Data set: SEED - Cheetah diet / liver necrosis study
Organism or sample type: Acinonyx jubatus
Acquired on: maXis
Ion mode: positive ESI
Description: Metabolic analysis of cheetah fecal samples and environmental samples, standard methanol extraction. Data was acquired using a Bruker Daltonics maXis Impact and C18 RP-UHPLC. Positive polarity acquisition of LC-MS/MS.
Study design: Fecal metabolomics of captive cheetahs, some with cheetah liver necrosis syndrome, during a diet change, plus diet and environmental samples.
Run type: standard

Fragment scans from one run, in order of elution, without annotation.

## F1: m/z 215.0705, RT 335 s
84.997 (5), 103.006 (7), 168.083 (4), 184.112 (100), 185.113 (11), 196.112 (7), 212.107 (73), 213.111 (16)

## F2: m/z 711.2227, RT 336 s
336.124 (7), 370.062 (6), 398.091 (100), 399.095 (21), 416.103 (99), 417.106 (27), 418.111 (6), 711.224 (6)

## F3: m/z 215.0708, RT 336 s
84.961 (6), 84.995 (11), 103.010 (11), 112.921 (4), 149.940 (8), 183.109 (5), 184.113 (100), 185.113 (27), 212.108 (93), 213.114 (13)

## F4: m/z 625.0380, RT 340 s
477.990 (5), 540.006 (12), 622.028 (100), 623.031 (19)

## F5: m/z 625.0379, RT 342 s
477.990 (4), 540.006 (11), 622.029 (100), 623.032 (18)

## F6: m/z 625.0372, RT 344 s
477.989 (4), 540.007 (12), 622.029 (100), 623.031 (18)

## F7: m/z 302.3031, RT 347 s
88.081 (4), 106.086 (15), 258.281 (6), 284.296 (15), 302.306 (100)

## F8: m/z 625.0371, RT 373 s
477.990 (4), 540.006 (11), 622.029 (100), 623.032 (19)

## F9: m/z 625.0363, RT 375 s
477.990 (5), 540.007 (11), 622.029 (100), 623.031 (19)

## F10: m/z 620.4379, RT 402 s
331.954 (11), 393.972 (19), 413.978 (12), 415.973 (11), 455.988 (19), 475.994 (20), 477.990 (38), 540.006 (100), 541.008 (11), 558.018 (31)

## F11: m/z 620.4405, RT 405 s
331.954 (11), 393.972 (20), 413.978 (11), 415.973 (12), 455.990 (18), 475.994 (20), 477.990 (38), 540.007 (100), 541.009 (12), 558.017 (32)

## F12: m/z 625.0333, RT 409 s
477.990 (4), 540.007 (11), 622.029 (100), 623.032 (17)

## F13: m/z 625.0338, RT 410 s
477.989 (4), 540.007 (12), 622.029 (100), 623.033 (19)

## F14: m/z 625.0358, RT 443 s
477.991 (4), 540.007 (11), 622.029 (100), 623.032 (20)

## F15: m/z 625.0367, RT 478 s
477.990 (5), 540.007 (11), 622.029 (100), 623.032 (18)

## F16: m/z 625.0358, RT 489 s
477.989 (4), 540.006 (10), 622.029 (100), 623.032 (18)

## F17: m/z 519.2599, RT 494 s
251.049 (7), 307.106 (8), 363.175 (17), 364.174 (5), 419.229 (7), 519.262 (100)

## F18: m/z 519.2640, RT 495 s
251.050 (10), 307.106 (8), 308.111 (7), 363.170 (24), 519.261 (100)

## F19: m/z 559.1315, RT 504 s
223.065 (7), 224.063 (5), 225.061 (14), 227.040 (7), 287.008 (5), 301.061 (7), 356.072 (5), 357.067 (15), 358.072 (5), 559.130 (100)

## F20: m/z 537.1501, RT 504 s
73.048 (18), 223.064 (62), 225.047 (20), 266.999 (24), 281.052 (20), 285.010 (78), 299.061 (38), 355.069 (100), 356.071 (38), 357.066 (25)

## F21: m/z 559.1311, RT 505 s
223.064 (11), 224.065 (5), 225.047 (7), 299.066 (5), 301.058 (6), 355.070 (5), 356.073 (7), 357.067 (12), 358.067 (5), 559.132 (100)

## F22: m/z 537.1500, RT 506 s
223.064 (68), 225.043 (45), 266.998 (22), 281.051 (21), 285.009 (53), 286.009 (17), 299.062 (48), 355.070 (100), 356.071 (52), 357.067 (20)

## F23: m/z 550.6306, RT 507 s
223.063 (42), 225.045 (28), 266.999 (13), 281.053 (16), 285.013 (21), 299.063 (23), 311.299 (8), 355.070 (55), 371.101 (9), 550.631 (100)

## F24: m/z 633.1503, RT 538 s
223.063 (9), 224.067 (5), 285.010 (6), 286.013 (5), 287.005 (6), 301.060 (7), 355.070 (8), 356.068 (6), 357.069 (19), 633.150 (100)

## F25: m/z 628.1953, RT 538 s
223.064 (47), 225.044 (17), 281.052 (16), 285.009 (35), 299.062 (37), 355.070 (100), 356.070 (30), 357.070 (15), 359.027 (17), 371.102 (18)

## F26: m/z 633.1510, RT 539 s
73.048 (7), 223.065 (10), 224.063 (7), 225.061 (7), 300.063 (6), 355.071 (11), 356.070 (8), 357.070 (20), 358.073 (7), 633.149 (100)

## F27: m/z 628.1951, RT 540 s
223.063 (57), 225.043 (21), 281.050 (19), 285.010 (34), 299.062 (49), 355.070 (100), 356.071 (32), 357.069 (22), 359.027 (25), 371.102 (22)

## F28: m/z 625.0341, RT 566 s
540.006 (11), 622.029 (100), 623.032 (18)

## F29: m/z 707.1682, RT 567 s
285.013 (4), 299.069 (4), 300.064 (4), 301.057 (4), 355.069 (9), 356.073 (7), 357.067 (11), 361.028 (5), 431.086 (4), 707.169 (100)

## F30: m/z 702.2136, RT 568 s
223.064 (39), 285.010 (26), 299.063 (44), 341.016 (18), 355.071 (100), 356.071 (33), 357.068 (29), 359.028 (28), 371.102 (29), 429.087 (19)

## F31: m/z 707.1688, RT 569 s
223.064 (5), 285.009 (4), 287.009 (5), 300.064 (4), 301.062 (4), 355.069 (10), 356.068 (7), 357.068 (15), 361.022 (4), 707.168 (100)

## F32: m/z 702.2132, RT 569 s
223.064 (35), 281.052 (15), 299.060 (31), 355.071 (100), 356.072 (33), 357.067 (23), 359.027 (31), 360.031 (14), 371.102 (30), 429.090 (21)

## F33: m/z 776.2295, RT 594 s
223.063 (37), 285.012 (26), 299.059 (34), 341.022 (18), 355.071 (100), 356.068 (32), 357.069 (23), 359.028 (29), 371.101 (36), 429.090 (25)

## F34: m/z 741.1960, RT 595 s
149.046 (48), 167.054 (27), 225.045 (22), 239.096 (24), 281.051 (61), 299.061 (100), 300.061 (25), 359.028 (44), 360.031 (22), 415.039 (22)

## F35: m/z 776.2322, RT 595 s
223.063 (35), 281.052 (20), 299.062 (41), 341.019 (21), 355.071 (100), 356.073 (32), 357.070 (26), 359.029 (31), 371.102 (35), 429.088 (26)

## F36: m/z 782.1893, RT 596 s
223.065 (4), 225.053 (4), 301.061 (6), 355.071 (11), 356.071 (10), 357.069 (14), 359.061 (4), 373.098 (4), 431.096 (4), 782.189 (100)

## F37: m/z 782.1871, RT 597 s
223.064 (5), 299.064 (9), 300.064 (6), 301.060 (8), 355.070 (14), 356.073 (7), 357.066 (17), 361.025 (5), 372.099 (7), 782.187 (100)

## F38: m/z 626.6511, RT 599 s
393.969 (5), 413.976 (6), 456.996 (5), 540.009 (6), 541.010 (12), 542.009 (10), 559.013 (5), 623.033 (100), 624.032 (80), 625.034 (13)

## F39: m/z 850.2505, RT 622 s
223.065 (17), 281.053 (11), 299.062 (21), 341.019 (14), 355.071 (100), 356.072 (34), 357.069 (19), 359.028 (23), 371.100 (39), 429.088 (19)

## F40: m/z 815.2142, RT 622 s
221.084 (25), 239.094 (32), 281.050 (28), 285.007 (22), 299.063 (52), 355.069 (100), 356.070 (37), 357.070 (22), 359.032 (25), 415.039 (19)

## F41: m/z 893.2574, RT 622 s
223.063 (16), 281.050 (17), 285.010 (14), 299.061 (30), 355.070 (100), 356.069 (39), 357.067 (22), 359.028 (36), 371.102 (34), 429.092 (26)

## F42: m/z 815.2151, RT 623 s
221.085 (30), 239.096 (42), 281.053 (33), 285.010 (20), 299.062 (51), 355.072 (100), 356.071 (36), 357.071 (28), 359.028 (28), 415.037 (18)

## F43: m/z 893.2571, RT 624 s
223.063 (11), 239.097 (11), 281.054 (13), 299.063 (25), 355.070 (100), 356.071 (20), 357.071 (21), 359.028 (23), 371.102 (24), 429.091 (20)

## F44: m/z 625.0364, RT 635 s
477.989 (4), 540.006 (11), 622.029 (100), 623.031 (18)

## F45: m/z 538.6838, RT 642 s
281.295 (16), 282.278 (100), 299.304 (21), 318.793 (18), 336.805 (19), 363.790 (30), 381.802 (17), 408.790 (33), 426.797 (16), 453.788 (15)

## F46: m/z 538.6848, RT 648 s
281.291 (17), 282.281 (100), 283.281 (15), 299.303 (27), 318.790 (30), 336.799 (20), 355.074 (16), 363.790 (20), 381.799 (21), 408.787 (21)

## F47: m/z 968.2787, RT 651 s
239.097 (17), 299.060 (19), 355.071 (100), 356.075 (34), 357.069 (20), 359.027 (29), 360.028 (16), 371.102 (44), 429.091 (67), 430.086 (32)

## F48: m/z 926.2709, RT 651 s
299.063 (23), 341.019 (21), 355.072 (100), 356.072 (46), 359.027 (32), 371.104 (47), 372.108 (20), 373.096 (23), 429.087 (46), 431.088 (19)

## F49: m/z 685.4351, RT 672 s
355.069 (1), 685.436 (100)

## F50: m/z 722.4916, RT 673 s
495.268 (90), 496.270 (26), 551.330 (100), 552.334 (31), 607.392 (89), 608.397 (37), 663.454 (61), 664.459 (24), 685.436 (67), 686.441 (17)

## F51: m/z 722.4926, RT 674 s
495.268 (100), 496.269 (35), 551.329 (100), 552.334 (40), 607.391 (99), 608.394 (33), 663.454 (64), 664.455 (37), 685.438 (75), 686.440 (20)

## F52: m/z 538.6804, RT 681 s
223.063 (6), 281.296 (28), 282.281 (100), 283.283 (14), 299.307 (22), 318.794 (9), 363.790 (8), 381.803 (8), 408.788 (5), 426.797 (9)

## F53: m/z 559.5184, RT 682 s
223.064 (2), 559.518 (100)

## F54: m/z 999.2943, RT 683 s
299.062 (27), 355.070 (100), 356.072 (55), 357.068 (14), 359.032 (33), 371.103 (49), 372.102 (15), 429.088 (34), 431.085 (13), 445.124 (18)

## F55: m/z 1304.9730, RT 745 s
683.951 (23), 684.956 (5), 685.951 (11), 701.962 (100), 702.965 (16), 703.961 (43), 704.965 (7), 711.958 (18), 713.952 (8), 1304.970 (21)

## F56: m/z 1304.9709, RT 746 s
683.959 (13), 685.948 (7), 701.962 (100), 702.964 (11), 703.959 (41), 704.959 (4), 711.955 (14), 1304.972 (17)
